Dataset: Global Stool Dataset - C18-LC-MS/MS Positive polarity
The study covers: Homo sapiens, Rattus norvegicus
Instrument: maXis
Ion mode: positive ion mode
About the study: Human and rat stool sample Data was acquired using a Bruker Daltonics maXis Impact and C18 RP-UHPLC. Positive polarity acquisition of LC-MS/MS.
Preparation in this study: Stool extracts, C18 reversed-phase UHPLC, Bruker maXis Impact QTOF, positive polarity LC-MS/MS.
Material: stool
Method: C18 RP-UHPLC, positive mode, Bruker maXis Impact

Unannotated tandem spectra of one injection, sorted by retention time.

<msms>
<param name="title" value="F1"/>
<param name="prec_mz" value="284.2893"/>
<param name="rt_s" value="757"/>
<mz_values>284.2878 269.2222 248.0546 238.8779 233.8952 231.1742 230.8643 229.1958 227.0343 223.0950 220.9034 220.8634 217.8893 217.1468 213.8873 212.8764 210.8843 202.8606 184.1097 157.0959 153.1258 151.1123 145.0952 136.1152 135.1121 135.0921 128.9668 125.0890 122.0728 116.9753 115.9640 113.0950 107.0846 102.0904 100.0723 95.0836</mz_values>
<intensity_values>100 15 12 15 34 13 29 16 11 12 13 12 14 12 18 30 14 19 13 13 11 13 12 11 19 11 11 12 12 13 29 11 12 16 12 14</intensity_values>
</msms>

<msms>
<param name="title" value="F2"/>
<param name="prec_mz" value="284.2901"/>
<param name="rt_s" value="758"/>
<mz_values>284.2885 282.2153 251.9142 233.8954 230.8683 228.9313 228.8851 224.2397 220.8560 217.8760 215.8849 212.8774 210.8768 203.8878 199.1445 192.8650 185.8766 169.9916 161.1277 159.1155 153.1154 151.1125 149.1300 147.1172 146.8474 146.1352 134.0983 119.0806 116.1101 115.9653 109.1007 109.0667 102.0888 98.1273 93.0708 68.9983</mz_values>
<intensity_values>100 15 13 24 35 15 15 14 18 12 24 16 20 16 11 18 13 12 11 13 11 11 12 14 11 12 14 11 21 18 18 12 18 14 11 14</intensity_values>
</msms>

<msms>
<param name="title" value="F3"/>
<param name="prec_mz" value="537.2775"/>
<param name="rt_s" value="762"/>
<mz_values>535.2614 523.5973 509.2944 507.2690 496.2905 485.4131 478.2367 461.3647 450.9847 449.2269 435.2575 433.2849 433.1969 425.0287 395.1786 389.3232 382.1634 381.0842 363.3299 338.2599 312.1549 283.2113 275.1903 268.9377 261.2229 257.9106 257.2735 227.0399 189.1164 187.0528 175.9751 172.0004 158.0987 152.9945 133.0964 65.9210</mz_values>
<intensity_values>100 11 10 16 15 12 10 9 9 10 9 10 13 10 10 10 10 11 11 9 10 16 12 22 11 10 13 9 11 10 10 12 13 10 11 9</intensity_values>
</msms>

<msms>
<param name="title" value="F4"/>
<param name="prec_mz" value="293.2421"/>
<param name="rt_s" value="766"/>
<mz_values>261.2195 244.2067 219.2058 219.1725 213.8669 203.8750 187.1342 177.1270 173.1288 172.0944 167.1371 165.1273 163.1060 161.1286 159.1095 155.1048 149.1298 148.1194 147.1152 145.0960 137.1291 135.1148 133.0962 131.0824 123.1145 121.1008 119.0848 117.9563 115.9624 109.0997 109.0728 107.0841 105.0669 95.0844 93.0730 91.0530</mz_values>
<intensity_values>17 20 29 22 16 16 17 13 29 14 20 22 14 16 54 13 22 13 38 32 26 20 30 36 41 19 25 32 41 48 18 31 21 100 15 17</intensity_values>
</msms>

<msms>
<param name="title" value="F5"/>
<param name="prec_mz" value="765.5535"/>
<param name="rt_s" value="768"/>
<mz_values>731.5382 730.5278 729.5315 375.2778 374.2779 373.2667 359.2728 358.2780 357.2724 356.2594 355.2550 339.2607 338.2487 337.2474 321.2538 310.2537 309.2518 283.2047 263.2002 262.1820 261.1790 247.1662 246.1532 245.1481 243.2086 235.1670 233.1480 229.1927 227.1357 215.1747 203.1716 201.1649 193.1193 161.1283 149.1265 147.1140</mz_values>
<intensity_values>6 13 23 5 10 22 4 31 100 25 57 8 10 15 5 6 26 3 4 4 7 4 4 11 5 5 4 5 6 10 3 6 4 3 4 3</intensity_values>
</msms>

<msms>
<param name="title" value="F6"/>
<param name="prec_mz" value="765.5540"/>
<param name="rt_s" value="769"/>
<mz_values>730.5477 729.5302 395.2526 375.2804 374.2715 373.2675 359.2755 358.2765 357.3257 357.2719 356.2589 355.2554 339.2622 338.2461 338.1941 337.2499 310.2514 309.2485 301.2249 279.2113 272.1979 261.1780 247.1653 245.1474 235.1681 227.1776 215.1873 209.1518 201.1590 195.1297 193.1219 187.1437 163.1421 161.1299 158.9722 125.0923</mz_values>
<intensity_values>13 20 5 6 7 16 6 28 7 100 14 88 10 5 5 26 6 11 5 5 5 7 10 14 10 6 5 9 7 5 6 8 6 5 5 6</intensity_values>
</msms>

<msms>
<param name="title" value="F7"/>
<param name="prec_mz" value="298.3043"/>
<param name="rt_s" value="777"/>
<mz_values>298.3051 296.2891 260.0899 258.9120 257.2383 233.8953 220.8763 214.8851 204.9329 204.9130 203.0592 187.1506 185.0220 184.1174 175.0954 172.8015 170.1466 159.0498 151.0191 149.0956 143.0848 137.0161 130.1317 128.1057 121.9467 119.9603 118.9557 117.9560 116.1049 115.9922 115.9595 109.0954 109.0684 102.0885 98.9676 56.9080</mz_values>
<intensity_values>100 6 6 6 7 10 7 6 8 6 6 8 7 6 6 7 6 6 7 8 7 6 7 6 7 6 6 12 12 8 7 6 9 8 7 6</intensity_values>
</msms>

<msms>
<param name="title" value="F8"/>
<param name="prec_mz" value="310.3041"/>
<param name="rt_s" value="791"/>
<mz_values>310.3040 307.3720 290.2282 270.2822 267.2224 264.2639 256.2535 246.8842 246.0043 242.2587 230.1499 219.8665 218.8659 209.1829 208.9702 202.1253 198.8632 193.8746 192.1539 189.0067 188.1251 184.9758 183.1071 181.0097 171.8410 170.1437 168.0965 144.1398 142.9800 142.1232 130.9627 118.9629 117.1057 116.1034 113.0545 93.0685</mz_values>
<intensity_values>100 40 26 25 26 21 26 22 24 36 34 24 20 23 26 25 29 24 22 23 26 21 31 23 28 25 26 43 28 34 21 23 26 40 24 31</intensity_values>
</msms>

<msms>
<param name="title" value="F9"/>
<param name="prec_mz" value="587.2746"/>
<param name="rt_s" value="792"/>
<mz_values>303.1474 302.1492 301.1481 300.1358 299.1325 273.1584 271.1394</mz_values>
<intensity_values>4 20 74 26 100 5 5</intensity_values>
</msms>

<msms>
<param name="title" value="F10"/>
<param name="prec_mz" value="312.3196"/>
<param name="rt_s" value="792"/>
<mz_values>312.3194 293.2567 268.1915 267.3296 267.1346 256.1297 256.0724 235.2012 233.1571 232.9386 215.0917 214.1744 190.9959 183.1692 171.0602 168.0913 163.1670 158.9844 158.1508 142.9562 141.9929 140.9574 140.0009 139.1062 139.0617 136.9857 135.1100 134.1023 121.0839 116.1034 115.0520 102.0901 100.0739 95.0879 86.0700 45.9412</mz_values>
<intensity_values>100 6 6 8 7 6 17 9 9 6 8 6 6 6 8 6 9 7 6 7 9 6 8 7 8 7 7 7 6 8 7 11 7 9 7 6</intensity_values>
</msms>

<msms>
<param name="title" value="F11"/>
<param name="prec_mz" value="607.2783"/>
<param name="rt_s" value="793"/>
<mz_values>607.2779 604.4362 591.8959 590.3011 587.3798 580.3002 579.2883 578.2401 576.2573 574.4669 563.3900 549.2706 548.3769 548.2659 547.3376 547.2635 519.2471 473.2366 462.2274 461.2228 460.2159 459.2078 457.5466 448.2141 447.2008 446.1956 321.1182 311.1301 310.1107 309.1132 277.1253 250.0868 224.1215 173.0163 166.1258 135.1194</mz_values>
<intensity_values>100 2 2 2 2 2 3 2 3 2 2 5 2 11 3 25 2 2 2 6 4 2 2 2 2 2 3 5 4 10 3 2 2 2 2 2</intensity_values>
</msms>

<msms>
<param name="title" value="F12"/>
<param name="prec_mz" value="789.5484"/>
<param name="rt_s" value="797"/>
<mz_values>789.5478 787.6049 787.5198 787.3798 787.2050 787.1102 787.0057 786.4959 773.4182 758.4771 636.9003 636.2734 635.4113 609.8248 571.8769 539.6730 500.1890 451.2409 433.3046 416.2776 415.2768 411.9102 398.2706 397.2626 374.0689 364.1629 361.0402 359.2785 358.2783 282.9878 233.1721 212.0675 171.1147 157.1176 140.0713 120.0907</mz_values>
<intensity_values>100 1 3 1 1 1 1 1 1 1 1 1 1 1 1 1 1 1 2 2 4 1 2 6 1 1 1 1 2 1 1 1 1 1 1 1</intensity_values>
</msms>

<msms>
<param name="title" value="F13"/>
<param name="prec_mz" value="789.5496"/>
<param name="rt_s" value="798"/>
<mz_values>789.5497 788.0020 787.5087 787.0240 786.9911 786.5016 758.2364 757.4964 735.1636 671.3709 481.9800 448.9637 433.2901 416.2815 415.2730 398.2663 397.2618 384.0417 380.6564 380.3578 380.2531 362.1629 359.2936 358.2739 357.2736 343.2235 342.3070 323.8045 297.6846 257.1039 253.0847 245.1101 233.1720 186.1237 145.1031 114.0541</mz_values>
<intensity_values>100 1 2 1 1 2 1 1 1 1 1 1 1 3 8 1 9 1 1 1 1 1 1 1 2 1 1 1 1 1 1 1 1 1 2 1</intensity_values>
</msms>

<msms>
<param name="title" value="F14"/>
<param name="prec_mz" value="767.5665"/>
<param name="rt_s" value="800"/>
<mz_values>408.7617 373.2742 358.2764 357.2710 355.2511 340.2680 339.2623 321.2485 275.1896 261.1895 243.2075 243.1717 221.1479 215.1747 201.1582 195.1266 175.1433 161.1279 157.0977 147.1078 135.1132</mz_values>
<intensity_values>3 6 21 100 7 4 12 3 5 3 4 3 7 12 4 4 4 7 3 3 4</intensity_values>
</msms>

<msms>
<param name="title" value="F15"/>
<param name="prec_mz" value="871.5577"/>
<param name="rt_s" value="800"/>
<mz_values>871.5622 869.5591 869.5037 839.5628 839.0560 837.2893 835.4871 811.5219 809.5186 745.6402 729.0701 666.8361 640.9351 595.2747 594.2781 593.3300 593.2653 592.2530 536.2476 534.2490 533.2477 510.0262 439.7999 414.3102 413.2509 371.7353 357.2094 309.0992 289.1083 287.1311 280.1680 215.1383 205.1403 203.1378 179.0999 159.0419</mz_values>
<intensity_values>100 7 7 7 8 7 9 7 8 7 7 8 7 12 43 8 79 40 8 7 22 9 7 7 7 7 7 7 6 7 9 7 8 7 11 7</intensity_values>
</msms>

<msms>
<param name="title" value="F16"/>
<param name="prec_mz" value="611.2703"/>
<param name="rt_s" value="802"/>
<mz_values>611.2714 609.3408 608.2767 593.8697 566.2838 565.2795 549.2627 548.2606 538.2427 432.2789 420.1569 400.0477 384.3146 365.2259 355.2473 333.2800 329.2760 329.2413 326.1301 324.2017 324.1340 323.1317 321.9722 312.1312 311.1316 310.9052 310.1219 297.1418 279.1403 277.0161 270.1448 261.9038 244.1402 232.1111 164.9185 131.9792</mz_values>
<intensity_values>8 20 6 6 7 6 11 7 7 5 7 5 5 5 6 6 7 14 6 6 5 29 6 14 100 7 5 6 17 5 5 6 6 6 6 6</intensity_values>
</msms>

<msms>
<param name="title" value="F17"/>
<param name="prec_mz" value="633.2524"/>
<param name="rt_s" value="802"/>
<mz_values>633.2441 631.4658 630.4738 630.4312 613.4473 547.9752 547.3751 545.1076 534.7942 509.2813 490.3644 471.9695 435.1725 433.2507 361.1348 345.1107 344.0944 335.1145 334.1546 334.1165 333.1748 333.1118 331.0985 329.2298 329.1343 319.1270 317.1858 303.0380 301.1445 281.7439 271.2208 261.1291 175.1424 135.1123 133.0959 129.0927</mz_values>
<intensity_values>10 11 4 4 5 4 5 5 5 4 5 4 4 4 4 40 5 5 6 21 5 100 14 6 4 6 5 4 5 4 4 6 4 4 4 4</intensity_values>
</msms>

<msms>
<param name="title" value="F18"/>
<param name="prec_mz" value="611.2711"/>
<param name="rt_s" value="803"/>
<mz_values>611.2627 609.3324 608.3788 593.2344 548.2537 537.2288 518.0120 464.2029 461.2014 451.2496 426.1226 329.2329 324.1306 323.1288 313.1325 313.0996 312.1314 311.1295 310.3692 310.1151 309.1120 280.1442 279.1392 271.1488 263.1922 249.0972 247.0718 236.9022 225.1623 225.0788 200.9175 187.1013 137.0497 120.9964 117.0879 108.0844</mz_values>
<intensity_values>9 26 7 6 7 6 6 7 6 7 7 11 10 30 7 7 28 100 7 8 11 10 27 7 6 6 10 7 6 8 6 8 11 6 9 7</intensity_values>
</msms>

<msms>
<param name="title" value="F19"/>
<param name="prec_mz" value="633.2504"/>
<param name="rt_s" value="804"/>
<mz_values>631.4431 631.4203 631.2747 630.4641 613.4432 584.8124 565.0717 545.0988 454.1551 411.9347 396.2244 390.2566 371.2220 362.1479 360.9762 353.3131 352.8611 346.9974 346.1156 345.1108 345.0598 334.1109 333.1133 329.2332 319.1400 316.0823 303.1350 286.9662 259.1959 247.8408 230.0956 225.0967 188.1577 177.1077 174.0265 118.9672</mz_values>
<intensity_values>5 6 6 9 5 6 6 5 6 5 7 5 6 6 6 6 7 5 9 25 5 21 100 9 6 6 6 7 7 6 5 5 6 5 5 5</intensity_values>
</msms>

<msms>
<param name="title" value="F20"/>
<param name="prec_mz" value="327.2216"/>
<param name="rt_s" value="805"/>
<mz_values>327.2232 325.2186 325.1651 307.1348 284.2879 283.0332 270.2754 256.2499 253.9993 251.8990 243.8750 238.8764 235.8896 233.8941 233.0386 230.9103 230.1417 224.0600 215.8828 212.1515 210.8798 205.8612 201.0160 196.0699 192.0217 179.0280 178.9935 174.9872 172.0260 166.0922 165.1205 163.9628 158.9868 135.1169 133.9319 124.0856</mz_values>
<intensity_values>100 18 20 11 30 13 11 15 12 11 10 11 23 23 13 12 10 10 12 10 19 11 13 10 10 11 18 10 11 12 13 11 10 11 12 10</intensity_values>
</msms>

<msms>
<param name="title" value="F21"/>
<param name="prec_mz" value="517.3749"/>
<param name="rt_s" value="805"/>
<mz_values>517.3696 515.3778 514.4319 514.3539 500.2202 497.3302 491.4256 475.3083 455.7702 437.7471 413.3194 405.7210 403.1666 395.0815 387.2113 364.2919 352.2377 324.2946 308.0307 283.1235 280.9536 278.7225 271.9643 265.1175 255.2332 252.0737 249.1755 189.0229 184.8783 181.0176 175.1055 160.9401 149.0103 135.0707 123.0118 121.0969</mz_values>
<intensity_values>100 16 11 17 12 12 12 13 12 11 12 11 11 12 14 12 11 14 14 15 12 13 11 14 12 11 11 12 11 11 12 12 12 12 14 12</intensity_values>
</msms>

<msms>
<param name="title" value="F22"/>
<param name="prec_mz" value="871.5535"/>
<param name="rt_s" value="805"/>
<mz_values>871.5550 859.1541 846.4940 828.0945 790.8902 738.1847 605.3808 595.2763 594.2715 593.2637 592.3636 592.2582 589.3828 589.3056 561.2364 559.8810 534.2437 533.2473 517.2519 503.3192 489.3084 464.0271 459.2268 449.2459 429.1436 427.2145 372.7592 369.8214 355.1832 304.6699 212.1428 195.0997 186.1155 157.1176 126.0261 117.0892</mz_values>
<intensity_values>75 9 9 9 12 9 10 12 49 100 9 44 10 9 14 10 22 38 9 9 10 9 9 10 9 9 9 12 9 10 8 9 9 8 10 9</intensity_values>
</msms>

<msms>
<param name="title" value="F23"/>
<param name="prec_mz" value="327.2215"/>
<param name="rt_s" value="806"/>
<mz_values>327.2238 325.3180 325.1987 314.0775 285.2825 284.2890 256.8867 256.2552 251.9029 242.0540 233.8977 220.8745 216.9083 216.8878 215.8907 215.2079 210.8792 205.8894 205.1969 202.8489 200.0868 195.0688 184.1140 174.9817 165.1097 163.1504 158.1655 158.1480 154.9943 149.1314 145.1220 144.1347 131.0762 128.0962 110.0957 109.0992</mz_values>
<intensity_values>100 18 13 12 16 53 12 29 12 14 19 12 15 13 18 15 13 19 16 12 12 15 12 15 12 24 15 15 15 12 14 14 13 13 12 19</intensity_values>
</msms>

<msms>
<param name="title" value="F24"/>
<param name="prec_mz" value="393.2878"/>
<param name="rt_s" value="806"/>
<mz_values>393.2863 391.2512 385.1755 313.1576 311.0728 283.0795 281.1624 257.0684 245.1549 214.0634 197.0923 189.1074 188.9944 187.0248 181.0360 177.1418 177.0017 174.9850 173.0025 169.0109 167.0282 158.9903 157.0600 157.0027 150.0211 149.0198 143.0010 140.9807 134.0956 126.9940 123.0447 120.0426 119.0754 116.9764 107.0596 97.0663</mz_values>
<intensity_values>51 11 13 11 10 12 13 14 14 11 16 12 17 10 11 11 10 28 11 13 20 11 14 10 17 100 12 12 10 11 10 11 12 11 10 11</intensity_values>
</msms>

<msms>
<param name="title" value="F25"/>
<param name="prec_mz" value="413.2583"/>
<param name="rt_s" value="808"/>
<mz_values>413.2597 397.3367 395.2632 367.1505 358.6797 337.2835 319.1473 312.1154 305.2149 302.1331 301.1342 289.1217 284.7949 269.1688 268.0871 261.9873 261.8876 243.0884 233.2055 231.1187 229.0293 216.0225 202.0036 200.1433 194.1153 191.0122 189.0107 171.0005 169.1055 158.9667 141.0234 139.0077 120.0754 113.9629 108.0742 98.9614</mz_values>
<intensity_values>100 6 9 6 8 6 9 6 9 11 52 6 7 6 6 8 7 6 7 6 6 6 6 6 5 6 31 12 6 5 6 6 5 5 6 7</intensity_values>
</msms>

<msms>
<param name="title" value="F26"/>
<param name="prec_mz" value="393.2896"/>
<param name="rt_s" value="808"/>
<mz_values>393.2895 174.9874 170.9885 167.0287 151.0266 150.0235 149.0570 149.0527 149.0202 121.0253 116.9809</mz_values>
<intensity_values>16 3 3 3 5 18 4 4 100 4 4</intensity_values>
</msms>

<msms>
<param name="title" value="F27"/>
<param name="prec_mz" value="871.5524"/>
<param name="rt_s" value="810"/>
<mz_values>871.5536 868.4963 825.1807 796.5189 779.4450 772.2253 753.6245 727.1825 638.2460 610.6061 594.2735 593.2632 592.7952 592.3887 592.2587 589.9963 586.8381 535.2391 534.2413 533.2391 490.8137 475.2834 460.2586 458.0863 438.2883 437.2776 437.1987 431.1186 430.2606 410.2945 365.1653 324.7640 313.1947 311.1227 186.1265 180.0989</mz_values>
<intensity_values>100 10 8 8 8 8 9 7 8 8 22 84 7 11 38 7 7 11 12 43 8 8 8 7 8 8 8 7 8 7 7 7 8 7 8 8</intensity_values>
</msms>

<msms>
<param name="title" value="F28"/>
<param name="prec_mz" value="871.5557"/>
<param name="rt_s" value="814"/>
<mz_values>871.5538 868.5638 838.3458 838.0293 731.0499 729.0842 709.3980 633.0871 622.4046 595.3173 594.2765 593.3577 593.2651 592.3190 592.2581 588.6192 580.0329 535.2547 534.2394 533.2411 496.8416 491.2350 461.2939 454.2046 438.1870 418.2918 413.2619 395.1635 352.2182 340.2755 318.1450 315.1926 251.0611 241.0714 189.1182 178.9957</mz_values>
<intensity_values>100 7 7 11 8 8 8 7 7 9 18 13 64 12 36 7 8 12 16 29 7 8 9 9 7 8 10 7 7 9 8 7 11 8 8 7</intensity_values>
</msms>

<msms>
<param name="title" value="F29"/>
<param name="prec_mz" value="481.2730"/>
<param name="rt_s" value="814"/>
<mz_values>481.2733 479.4206 479.3107 478.3248 472.8240 461.4093 427.3165 416.7243 413.3026 409.3921 380.7449 348.1528 343.2149 320.2583 283.2468 275.1155 271.0500 263.9499 228.2295 223.0907 219.0683 199.0281 193.0419 191.1080 184.8780 175.1342 165.0816 163.1133 162.9102 133.9662 128.9977 125.0593 121.0924 116.0153 102.0901 95.0810</mz_values>
<intensity_values>100 10 17 9 9 21 9 9 10 10 9 9 12 10 9 16 8 10 11 10 13 8 9 11 21 9 9 9 9 12 10 11 10 9 9 12</intensity_values>
</msms>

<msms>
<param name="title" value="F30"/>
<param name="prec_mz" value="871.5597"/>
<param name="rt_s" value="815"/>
<mz_values>871.5582 843.4822 595.3323 595.2794 594.2686 593.3373 593.2612 592.2591 582.3814 562.2421 549.3522 535.7726 535.2549 534.2771 534.2422 533.2431 530.5496 526.8156 505.2109 493.3258 481.5865 459.1920 447.2546 430.9731 393.1709 392.7611 386.7336 360.0470 355.8088 342.7515 298.1678 220.1434 210.1091 193.7745 175.1308 117.0904</mz_values>
<intensity_values>100 10 9 12 17 10 75 49 8 9 10 10 8 10 16 28 8 8 8 8 8 8 8 8 8 8 10 8 8 10 8 9 11 10 8 10</intensity_values>
</msms>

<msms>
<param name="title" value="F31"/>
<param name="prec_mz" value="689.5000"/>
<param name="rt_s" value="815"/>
<mz_values>689.5028 687.7356 687.4360 686.0764 669.3472 658.4893 655.3662 650.3635 646.4358 624.3356 597.3419 571.3770 562.3850 554.0818 535.2881 533.8833 496.3236 475.2711 462.9779 447.2863 433.2516 423.8842 411.8451 396.2433 367.1384 360.1884 343.1491 290.0616 254.1637 250.1519 230.1244 205.1428 197.1147 172.0909 165.0969 115.0709</mz_values>
<intensity_values>100 12 12 13 11 12 17 13 11 12 12 12 13 15 12 11 12 13 15 12 15 13 14 13 12 21 11 12 12 12 12 12 12 16 12 11</intensity_values>
</msms>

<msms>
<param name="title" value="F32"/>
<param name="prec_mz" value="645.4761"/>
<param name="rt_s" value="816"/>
<mz_values>645.4782 643.7195 643.4785 643.4189 643.3010 606.3777 550.6900 531.3097 511.1120 502.1772 432.1498 431.2743 428.2579 424.2525 423.1110 421.3669 371.0105 356.3000 354.0786 351.2358 341.1011 333.1522 314.3910 266.1699 250.0952 226.0336 205.0972 195.1409 187.1402 182.9936 182.8914 163.1031 157.1198 149.1241 123.0800 107.0843</mz_values>
<intensity_values>100 5 6 15 5 5 5 5 4 5 5 5 6 5 5 5 5 5 4 5 5 5 5 5 5 5 5 6 4 5 5 4 5 5 6 4</intensity_values>
</msms>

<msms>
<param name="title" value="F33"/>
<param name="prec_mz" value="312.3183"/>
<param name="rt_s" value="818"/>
<mz_values>312.3186 310.3065 310.2387 298.2534 297.1765 284.2983 272.2358 269.0279 267.0656 262.8142 256.2593 256.0684 255.0558 254.1381 252.0668 249.8971 249.2785 243.1330 242.2301 240.2665 238.1514 237.2412 234.8805 228.2383 224.1547 215.0910 213.1249 197.9806 186.9784 167.0050 163.0751 147.1089 130.1246 118.0645 116.9720 114.0963</mz_values>
<intensity_values>100 5 8 7 5 6 5 8 5 7 7 17 7 5 8 5 12 5 6 6 6 6 6 6 5 8 5 7 5 8 7 7 5 6 5 6</intensity_values>
</msms>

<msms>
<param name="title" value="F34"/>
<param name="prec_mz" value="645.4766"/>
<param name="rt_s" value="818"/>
<mz_values>645.4776 643.4745 643.3763 642.6606 620.1750 619.7048 593.8148 576.3621 563.3184 478.2723 471.1549 468.2655 453.7769 450.2312 439.2153 438.2744 429.2620 425.2683 409.2390 405.7123 380.2212 363.2030 348.2009 347.2889 343.2114 333.2065 313.1866 275.1263 269.1323 243.0630 219.1476 181.0733 157.1233 144.0749 117.0915 50.0140</mz_values>
<intensity_values>100 18 13 10 12 20 10 12 10 14 12 11 11 10 11 13 10 10 10 10 12 16 11 10 13 10 10 10 14 10 10 10 12 11 15 11</intensity_values>
</msms>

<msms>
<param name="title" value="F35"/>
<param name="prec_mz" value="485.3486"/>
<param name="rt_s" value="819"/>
<mz_values>485.3513 483.4549 483.3292 470.1347 441.2673 427.2998 425.1494 424.4775 400.2732 377.9803 371.2056 351.2340 351.1781 328.2253 328.1639 326.8188 325.0747 291.0406 255.2294 254.8992 237.0484 236.7638 234.1895 225.0929 224.8844 207.0088 196.0026 194.9965 187.0301 180.9663 159.0265 157.9729 149.0827 137.0550 122.0654 116.9613</mz_values>
<intensity_values>100 6 8 6 6 7 6 6 6 6 6 9 5 6 11 6 7 7 5 7 6 6 8 8 6 6 6 6 7 6 7 6 6 6 5 6</intensity_values>
</msms>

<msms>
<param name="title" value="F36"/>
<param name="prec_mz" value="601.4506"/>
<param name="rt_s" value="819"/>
<mz_values>601.4482 599.4371 599.4005 598.4752 581.8678 580.7463 559.3342 533.3987 479.1149 477.7551 462.1524 386.8154 380.2483 377.0071 374.0411 331.2500 331.1162 329.2380 321.2441 319.8206 305.2523 298.1401 284.8177 262.1379 248.0435 221.1294 201.1226 187.1198 175.1262 175.0104 173.0699 147.0824 141.0938 137.0806 133.0955 111.0406</mz_values>
<intensity_values>100 7 8 7 6 6 6 6 6 8 6 6 9 6 6 7 6 6 7 6 7 6 7 6 6 6 8 9 6 7 7 8 6 8 8 6</intensity_values>
</msms>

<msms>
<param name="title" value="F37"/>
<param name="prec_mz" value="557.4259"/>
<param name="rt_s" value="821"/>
<mz_values>557.4281 555.3696 554.9003 537.5311 522.0490 518.0872 502.3683 495.2830 485.2658 482.1575 437.1763 416.1803 413.2617 400.1498 396.7772 383.0208 380.2249 379.2449 373.2120 368.1976 366.9857 364.8905 364.7614 354.2204 336.7936 284.8049 282.2771 265.1685 211.1215 208.0281 195.0547 190.8936 184.8783 171.8300 149.1264 121.1010</mz_values>
<intensity_values>100 3 3 2 3 3 3 3 3 3 2 2 2 2 3 2 2 2 3 3 2 2 3 3 2 3 3 3 3 2 3 3 3 3 3 6</intensity_values>
</msms>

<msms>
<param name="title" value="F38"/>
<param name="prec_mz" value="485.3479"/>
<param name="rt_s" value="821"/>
<mz_values>485.3501 483.4747 483.3327 481.7530 468.3476 452.7568 446.0358 443.3741 440.2697 437.3467 430.2879 415.1266 412.1149 365.2285 343.2201 326.1147 319.1774 315.0995 312.1637 304.8113 300.1960 258.7472 237.7987 201.0408 198.9746 192.9782 187.0735 186.9702 184.8889 179.0275 142.0540 135.1091 125.9298 121.0726 116.9634 107.9663</mz_values>
<intensity_values>100 7 20 6 7 9 7 7 8 6 9 7 7 8 8 6 7 7 6 7 8 7 7 6 7 7 8 8 7 6 7 7 7 8 7 8</intensity_values>
</msms>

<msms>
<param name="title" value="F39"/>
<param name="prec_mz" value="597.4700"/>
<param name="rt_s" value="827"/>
<mz_values>597.4639 595.7169 595.3683 556.4722 537.2659 517.3069 512.2737 472.3632 460.1226 455.1560 393.2948 381.3092 373.7087 373.2100 360.9809 353.0899 346.1768 343.7734 340.3618 328.8758 301.2013 294.2047 293.2168 289.0013 283.2755 273.1338 249.1392 230.9780 221.2141 214.8743 211.1580 201.0089 196.0962 177.1063 140.0703 133.0827</mz_values>
<intensity_values>100 9 22 9 11 13 10 11 9 9 11 9 11 11 11 10 12 11 10 10 17 9 9 11 10 9 10 13 10 11 10 10 10 9 10 13</intensity_values>
</msms>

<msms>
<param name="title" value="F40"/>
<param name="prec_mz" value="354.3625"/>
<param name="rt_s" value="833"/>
<mz_values>354.3642 343.9759 340.3359 338.1429 315.2108 302.9248 302.3197 293.0057 286.2924 285.2930 284.2871 284.1154 266.2743 257.9535 256.2579 250.1252 242.2844 242.2504 241.9133 219.1640 214.2075 189.1089 184.9823 182.0311 172.1653 158.1515 145.1402 144.1348 134.0643 125.0931 116.1002 114.0914 105.0651 102.0877 99.0714 99.0398</mz_values>
<intensity_values>100 3 4 3 4 4 3 3 3 14 65 4 4 4 3 4 5 4 4 4 3 3 4 4 10 4 4 6 4 3 4 3 3 4 4 4</intensity_values>
</msms>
